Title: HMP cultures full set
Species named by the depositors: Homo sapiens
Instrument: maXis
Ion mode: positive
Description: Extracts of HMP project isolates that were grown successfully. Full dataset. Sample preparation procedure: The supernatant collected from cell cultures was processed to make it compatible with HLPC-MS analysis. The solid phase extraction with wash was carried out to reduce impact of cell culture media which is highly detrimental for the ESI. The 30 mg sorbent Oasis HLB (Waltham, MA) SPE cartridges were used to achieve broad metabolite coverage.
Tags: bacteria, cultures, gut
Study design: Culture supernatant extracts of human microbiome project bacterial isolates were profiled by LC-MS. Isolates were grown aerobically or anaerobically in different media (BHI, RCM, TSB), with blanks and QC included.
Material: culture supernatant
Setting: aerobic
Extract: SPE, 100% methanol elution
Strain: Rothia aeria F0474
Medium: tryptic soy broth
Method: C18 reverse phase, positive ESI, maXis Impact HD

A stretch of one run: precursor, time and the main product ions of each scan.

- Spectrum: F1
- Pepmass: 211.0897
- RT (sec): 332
MZ	INTENSITY
81.0427	4
86.0690	6
87.0720	2
98.0317	5
118.9613	4
121.0638	3
127.0744	4
138.0875	11
148.9732	4
152.0534	5
154.0229	3
166.0720	5
183.0652	2
183.1013	8
184.1077	4
186.9367	3
189.9549	2
194.0660	3
211.0885	100
$$$$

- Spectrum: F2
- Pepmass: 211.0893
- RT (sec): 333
MZ	INTENSITY
82.0406	2
86.0672	10
98.0280	2
114.0536	2
125.0346	2
127.0505	2
136.0909	2
138.0904	3
153.9782	2
154.0311	2
166.0677	2
182.9706	3
185.0558	2
185.0782	2
186.9363	2
189.0024	2
194.0675	2
196.0682	3
201.9552	2
211.0907	100
$$$$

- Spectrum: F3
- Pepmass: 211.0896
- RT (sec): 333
MZ	INTENSITY
86.0677	20
98.0326	6
110.0356	4
114.0630	6
139.0943	6
154.0269	6
155.0572	4
163.9808	4
166.9773	7
183.0990	9
193.0882	3
206.9198	3
211.0898	100
$$$$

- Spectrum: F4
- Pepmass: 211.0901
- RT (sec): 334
MZ	INTENSITY
86.0677	21
98.0267	5
103.0029	6
104.9999	5
111.9730	5
115.0434	6
116.9628	5
120.0380	3
125.9513	3
138.0788	4
138.9977	4
139.8257	2
155.0406	4
156.9739	4
163.8307	4
167.1112	4
168.9335	3
171.0845	5
183.1028	4
184.1005	6
187.0258	4
199.9900	3
211.0908	100
$$$$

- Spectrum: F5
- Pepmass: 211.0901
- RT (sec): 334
MZ	INTENSITY
86.0644	19
87.0729	4
113.0356	4
114.0532	5
133.9540	5
138.0891	16
139.0920	3
154.0140	5
154.0352	13
155.0287	5
158.9508	5
168.9526	7
178.0689	5
183.1057	15
184.0459	9
184.1044	5
184.9337	2
191.0613	6
205.0025	4
211.0892	100
$$$$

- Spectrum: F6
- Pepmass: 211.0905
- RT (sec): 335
MZ	INTENSITY
86.0686	29
98.0276	7
110.0409	6
114.0587	25
138.0897	10
141.9672	5
150.9976	5
153.0198	4
154.0320	5
163.9475	9
165.0977	5
171.9215	3
211.0912	100
$$$$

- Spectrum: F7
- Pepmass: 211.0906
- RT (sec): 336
MZ	INTENSITY
86.0313	6
86.0690	20
99.0260	5
114.0602	5
121.9920	6
123.9854	5
154.0269	11
155.0358	7
155.1116	7
156.0441	5
167.1064	7
169.0510	9
183.1025	16
188.9867	4
211.0913	100
$$$$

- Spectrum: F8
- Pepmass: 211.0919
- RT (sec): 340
MZ	INTENSITY
86.0694	13
96.0245	4
98.0307	15
123.0592	4
138.0863	5
140.9664	4
150.9756	4
151.9851	4
153.0151	4
161.9718	6
166.0903	3
166.1032	4
211.0933	100
$$$$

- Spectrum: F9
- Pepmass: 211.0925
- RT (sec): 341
MZ	INTENSITY
86.0698	17
154.0348	2
155.1143	2
168.0324	2
171.0647	3
183.1022	5
208.8313	2
211.0919	100
$$$$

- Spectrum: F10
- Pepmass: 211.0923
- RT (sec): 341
MZ	INTENSITY
86.0693	5
89.8772	5
98.0287	15
100.9600	6
114.0566	9
124.0129	6
138.0797	3
138.9812	5
151.0012	5
158.0026	6
161.0275	7
169.0490	6
171.0136	9
183.0997	10
187.9820	3
195.0888	5
211.0904	100
$$$$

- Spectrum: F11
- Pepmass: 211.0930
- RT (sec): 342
MZ	INTENSITY
86.0718	6
87.0753	6
98.0320	19
138.0959	6
154.0410	8
155.0389	4
168.0959	7
183.1003	13
184.1109	9
211.0932	100
$$$$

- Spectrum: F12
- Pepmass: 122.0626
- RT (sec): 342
MZ	INTENSITY
79.0256	7
105.0116	13
105.0408	100
106.8483	9
106.8916	5
122.0608	19
$$$$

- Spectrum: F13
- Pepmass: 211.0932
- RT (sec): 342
MZ	INTENSITY
86.0568	5
86.0694	15
96.0594	5
98.0294	7
100.0454	3
105.0046	8
113.0373	6
114.0788	5
138.0916	6
141.0583	4
155.1229	2
156.1146	5
166.0791	5
167.1122	5
183.1044	11
195.0214	6
211.0917	100
$$$$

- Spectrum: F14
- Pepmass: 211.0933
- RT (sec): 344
MZ	INTENSITY
84.9339	5
86.0688	24
114.0702	5
138.0402	5
140.1093	8
154.0350	9
183.1035	10
184.0970	5
185.0283	5
211.0939	100
$$$$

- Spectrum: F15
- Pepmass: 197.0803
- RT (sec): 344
MZ	INTENSITY
98.9454	7
121.9981	5
124.0763	5
126.0773	6
136.8914	5
169.0945	14
174.9706	6
180.0597	11
181.0458	6
190.9845	8
197.0800	100
$$$$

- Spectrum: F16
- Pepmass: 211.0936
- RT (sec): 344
MZ	INTENSITY
86.0690	13
98.0289	3
112.9631	2
114.0544	4
136.0655	2
138.0906	5
155.0328	4
166.0783	3
185.0461	4
189.0371	5
193.1154	4
211.0927	100
$$$$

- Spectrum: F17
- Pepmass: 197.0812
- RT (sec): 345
MZ	INTENSITY
97.9628	8
98.0322	5
116.9080	5
120.0424	5
124.0784	7
140.9148	5
154.0320	5
167.0134	6
168.0341	12
169.0894	7
169.9968	8
197.0804	100
$$$$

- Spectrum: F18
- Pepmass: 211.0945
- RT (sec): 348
MZ	INTENSITY
86.0685	19
87.0675	5
97.0342	5
98.0311	4
108.0520	4
114.0600	4
127.0527	4
130.9538	6
150.0903	3
151.0759	4
153.1254	5
154.0341	10
155.0982	6
169.0358	4
183.1050	11
195.0265	5
211.0935	100
$$$$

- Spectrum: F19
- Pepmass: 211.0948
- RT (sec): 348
MZ	INTENSITY
86.0683	12
98.0174	12
110.0378	9
114.1117	6
123.0766	7
130.9353	5
150.0858	9
167.0822	8
174.9941	9
183.1068	27
185.0631	5
211.0956	100
$$$$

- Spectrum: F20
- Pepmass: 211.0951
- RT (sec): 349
MZ	INTENSITY
86.0679	11
90.9560	4
97.9636	3
98.0316	10
109.0677	3
111.0885	2
131.9936	5
138.0342	2
154.0393	3
155.0301	4
155.1132	5
170.8751	2
183.1087	7
189.0308	4
211.0949	100
$$$$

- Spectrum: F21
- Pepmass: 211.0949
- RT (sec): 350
MZ	INTENSITY
86.0712	15
125.0357	6
127.0535	5
140.8530	4
154.0361	14
155.1190	6
183.1049	4
194.8607	3
211.0955	100
$$$$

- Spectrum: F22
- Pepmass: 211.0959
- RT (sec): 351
MZ	INTENSITY
85.8974	4
86.0688	18
98.0333	10
125.0383	4
135.0565	4
149.9721	7
154.0377	4
155.0368	3
155.1161	4
156.0482	4
166.0804	3
171.0702	6
183.1070	6
197.0769	3
211.0958	100
$$$$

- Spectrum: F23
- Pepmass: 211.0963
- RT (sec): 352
MZ	INTENSITY
84.0011	4
86.0690	18
87.0761	3
98.0345	5
99.9577	4
110.0412	3
127.0519	2
138.0903	3
140.1094	4
141.9367	3
154.0345	3
168.1090	3
169.9175	4
183.0948	2
206.9496	2
211.0948	100
$$$$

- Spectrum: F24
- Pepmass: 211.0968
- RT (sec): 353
MZ	INTENSITY
86.0726	27
87.0742	5
96.0142	5
98.0320	4
114.0590	12
121.0489	6
130.9689	5
146.9586	8
154.0442	6
155.1154	4
166.0043	4
168.0249	6
169.0603	4
173.0506	3
183.1092	6
198.9911	6
211.0972	100
$$$$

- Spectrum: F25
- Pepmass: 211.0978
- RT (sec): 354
MZ	INTENSITY
74.9063	4
84.0530	4
86.0723	21
98.0257	4
112.0004	6
114.0596	4
153.0276	5
154.0367	8
156.1300	5
166.0856	6
183.1108	16
211.0976	100
$$$$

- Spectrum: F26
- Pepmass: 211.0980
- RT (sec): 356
MZ	INTENSITY
85.0270	4
86.0699	24
98.0317	5
137.0382	4
138.0970	7
183.1042	6
190.9964	7
211.0980	100
$$$$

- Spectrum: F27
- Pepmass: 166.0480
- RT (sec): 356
MZ	INTENSITY
83.0327	5
84.9336	10
93.0431	3
102.9450	5
103.0264	12
108.0253	5
120.0502	100
121.0536	16
125.0404	4
125.9544	6
131.0133	8
149.0249	4
163.0239	4
166.0469	35
$$$$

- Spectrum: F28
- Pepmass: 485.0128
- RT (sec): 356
MZ	INTENSITY
106.9375	3
118.9422	2
133.0642	3
173.9894	3
180.8582	2
234.9567	2
244.9645	3
245.8573	3
249.0688	3
253.9683	4
269.3160	2
276.8271	2
283.0224	2
288.9910	4
294.0139	2
294.8848	3
295.7076	3
307.9688	3
312.9235	6
337.1281	3
338.9139	2
355.9836	3
378.9739	2
398.7382	3
427.0389	3
439.5102	3
441.1808	3
448.1652	2
457.1557	3
460.8956	2
483.2423	2
485.0088	100
$$$$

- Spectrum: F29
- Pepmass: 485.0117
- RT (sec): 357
MZ	INTENSITY
116.9660	2
146.0209	1
180.8616	1
186.9865	2
197.0777	1
209.0050	2
211.1002	2
214.0382	1
226.0169	2
226.9760	2
233.0546	2
233.0711	2
241.0269	2
250.9853	2
267.0497	1
299.0011	1
300.0167	4
300.9935	2
303.8828	2
312.9182	2
316.9995	1
331.1254	2
333.9100	2
348.9469	1
351.9584	2
354.8916	2
358.9393	1
384.3953	2
398.0959	2
406.3393	2
433.1085	2
441.1084	2
462.0982	2
483.0807	2
483.1587	2
485.0146	100
$$$$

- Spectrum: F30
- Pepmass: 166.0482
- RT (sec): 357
MZ	INTENSITY
79.0361	10
84.9328	6
93.0418	6
94.0024	8
98.9474	5
103.0256	11
116.9189	5
120.0497	100
120.0699	8
121.0549	6
131.0195	9
166.0495	40
$$$$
